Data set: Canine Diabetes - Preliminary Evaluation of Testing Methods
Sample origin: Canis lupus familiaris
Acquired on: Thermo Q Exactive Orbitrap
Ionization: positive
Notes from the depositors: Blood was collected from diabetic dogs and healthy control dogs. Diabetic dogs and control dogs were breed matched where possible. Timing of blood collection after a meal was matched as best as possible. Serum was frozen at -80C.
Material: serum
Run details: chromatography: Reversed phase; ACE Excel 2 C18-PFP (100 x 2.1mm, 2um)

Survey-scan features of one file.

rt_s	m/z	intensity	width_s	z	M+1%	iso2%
133	143.070	1.2e5	80	-	-	-
133	87.093	1.0e5	4	-	-	-
133	137.987	9.8e4	64	-	-	-
133	125.060	9.7e4	169	-	-	-
134	83.060	8.5e5	10	-	-	-
134	90.055	7.5e5	6	-	-	-
134	216.054	4.9e5	4	-	-	-
134	176.066	2.6e5	4	-	-	-
134	169.034	2.3e5	3	-	-	-
134	263.196	2.1e5	4	-	-	-
134	263.160	2.1e5	4	-	-	-
134	266.053	1.6e5	4	-	-	-
134	75.031	1.4e5	4	-	-	-
134	347.147	1.4e5	3	-	-	-
134	124.034	1.3e5	5	-	-	-
134	234.064	1.1e5	3	-	-	-
134	140.962	8.6e4	80	-	-	-
134	232.026	1.6e5	6	-	-	-
134	141.091	1.4e5	81	-	-	-
134	93.015	1.1e5	7	-	-	-
135	190.118	4.2e5	5	-	-	-
135	203.138	9.9e4	3	-	-	-
135	145.954	9.3e4	80	-	-	-
136	221.091	3.7e5	4	-	-	-
136	132.260	2.0e5	5	-	-	-
136	208.064	1.4e5	4	-	-	-
136	248.112	8.4e4	5	-	-	-
137	117.518	6.1e5	4	-	-	-
137	120.020	4.7e5	4	-	-	-
137	108.512	4.6e5	4	-	-	-
137	129.026	3.4e5	4	-	-	-
137	174.991	2.7e5	5	-	-	-
137	146.081	2.1e5	7	-	-	-
137	202.985	2.0e5	6	-	-	-
137	213.979	1.6e5	3	-	-	-
137	218.958	1.3e5	5	-	-	-
137	181.008	9.7e4	3	-	-	-
137	198.007	9.4e4	3	-	-	-
137	156.980	9.3e4	3	-	-	-
137	220.996	8.1e4	3	-	-	-
137	99.507	7.9e4	4	-	-	-
137	119.034	2.7e5	4	-	-	-
137	84.081	2.4e5	6	-	-	-
137	141.015	2.1e5	3	-	-	-
137	105.037	1.6e5	4	-	-	-
137	151.531	1.6e5	3	-	-	-
137	193.000	8.8e4	7	-	-	-
137	140.524	7.9e4	3	-	-	-
138	140.023	8.2e5	4	-	-	-
138	261.028	2.6e5	4	-	-	-
138	183.041	2.6e5	4	-	-	-
138	131.018	1.2e5	4	-	-	-
139	190.045	1.6e5	6	-	-	-
139	99.020	1.6e5	4	-	-	-
139	173.029	1.6e5	5	-	-	-
139	125.023	9.7e4	7	-	-	-
139	185.040	9.0e4	6	-	-	-
139	126.026	7.9e4	11	-	-	-
139	131.041	7.8e4	5	-	-	-
139	223.020	7.6e4	5	-	-	-
140	242.081	7.6e5	5	1	8	-
140	149.018	7.5e5	4	-	-	-
140	244.092	7.1e5	5	1	9	-
140	124.028	6.7e5	4	-	-	-
140	133.535	5.8e5	4	-	-	-
140	247.048	5.8e5	4	-	-	-
140	293.054	5.3e5	4	-	-	-
140	122.538	4.2e5	6	-	-	-
140	127.037	3.8e5	4	-	-	-
140	145.043	3.4e5	4	-	-	-
140	167.029	3.4e5	6	-	-	-
140	266.074	3.4e5	5	-	-	-
140	233.059	3.2e5	4	-	-	-
140	184.028	3.1e5	6	-	-	-
140	152.032	3.1e5	6	-	-	-
140	153.063	2.9e5	5	-	-	-
140	193.028	2.9e5	6	-	-	-
140	265.059	2.8e5	4	-	-	-
140	111.030	2.7e5	6	-	-	-
140	153.546	2.7e5	4	-	-	-
140	161.012	2.4e5	5	-	-	-
140	113.071	2.4e5	6	-	-	-
140	230.033	2.3e5	6	-	-	-
140	253.066	2.2e5	4	-	-	-
140	202.038	2.2e5	6	-	-	-
140	200.000	2.2e5	5	-	-	-
140	263.021	2.1e5	4	-	-	-
140	191.040	2.1e5	6	1	12	11
140	179.022	2.0e5	5	-	-	-
140	143.001	2.0e5	4	-	-	-
140	92.517	1.9e5	6	-	-	-
140	119.533	1.9e5	5	-	-	-
140	166.017	1.9e5	6	-	-	-
140	246.005	1.7e5	5	-	-	-
140	184.992	1.6e5	6	-	-	-
140	165.034	1.5e5	6	-	-	-
140	195.024	1.5e5	6	-	-	-
140	113.533	1.4e5	6	-	-	-
140	235.012	1.1e5	6	-	-	-
140	142.540	1.0e5	4	-	-	-
